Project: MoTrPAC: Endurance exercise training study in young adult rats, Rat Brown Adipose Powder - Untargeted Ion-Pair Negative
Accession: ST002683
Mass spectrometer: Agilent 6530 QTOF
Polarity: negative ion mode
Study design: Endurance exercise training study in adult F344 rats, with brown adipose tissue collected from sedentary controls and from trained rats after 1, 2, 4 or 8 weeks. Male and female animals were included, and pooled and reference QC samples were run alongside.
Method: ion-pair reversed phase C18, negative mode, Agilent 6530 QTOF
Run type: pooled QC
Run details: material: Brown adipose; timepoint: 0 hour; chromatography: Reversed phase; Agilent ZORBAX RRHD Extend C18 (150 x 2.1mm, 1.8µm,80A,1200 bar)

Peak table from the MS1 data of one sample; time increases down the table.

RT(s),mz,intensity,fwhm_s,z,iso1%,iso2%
499,134.047,3.3e3,5,-,-,-
500,299.006,3.5e3,25,-,-,-
500,356.104,2.5e3,7,-,-,-
501,434.072,5.5e3,5,1,18,-
503,354.134,4.2e3,6,-,-,-
503,222.952,2.5e3,20,-,-,-
504,217.003,6.9e3,26,-,-,-
504,143.991,3.1e3,25,-,-,-
505,358.198,2.1e3,12,-,-,-
506,420.043,4.8e3,5,-,-,-
506,59.015,3.1e3,64,-,-,-
506,116.929,2.6e3,13,-,-,-
507,321.050,3.8e3,9,-,-,-
507,273.997,2.7e3,5,-,-,-
507,417.067,2.2e3,5,-,-,-
509,682.128,1.1e4,4,1,22,-
509,680.112,7.0e3,5,-,-,-
509,360.073,3.5e3,7,-,-,-
510,504.045,8.5e3,11,1,21,-
510,368.038,7.7e3,11,1,21,-
510,1027.174,5.5e3,7,1,44,-
510,509.994,4.8e3,15,-,-,-
510,1029.190,4.1e3,6,-,-,-
510,668.113,3.1e3,5,-,-,-
510,1164.104,2.5e3,10,-,-,-
510,1054.198,2.2e3,7,-,-,-
510,499.990,2.2e3,11,-,-,-
511,361.075,1.0e4,8,-,-,-
511,78.960,8.3e3,7,-,-,-
511,791.088,7.2e3,9,1,31,-
511,707.136,5.1e3,7,-,-,-
511,211.002,4.8e3,11,-,-,-
511,507.020,4.6e3,11,-,-,-
511,1073.156,4.5e3,7,2,73,-
511,1100.117,3.9e3,10,1,44,-
511,795.061,3.5e3,11,1,37,-
511,433.038,3.1e3,11,-,-,-
511,670.093,3.1e3,10,-,-,-
511,463.994,2.5e3,8,-,-,-
511,1027.178,2.4e3,9,1,102,-
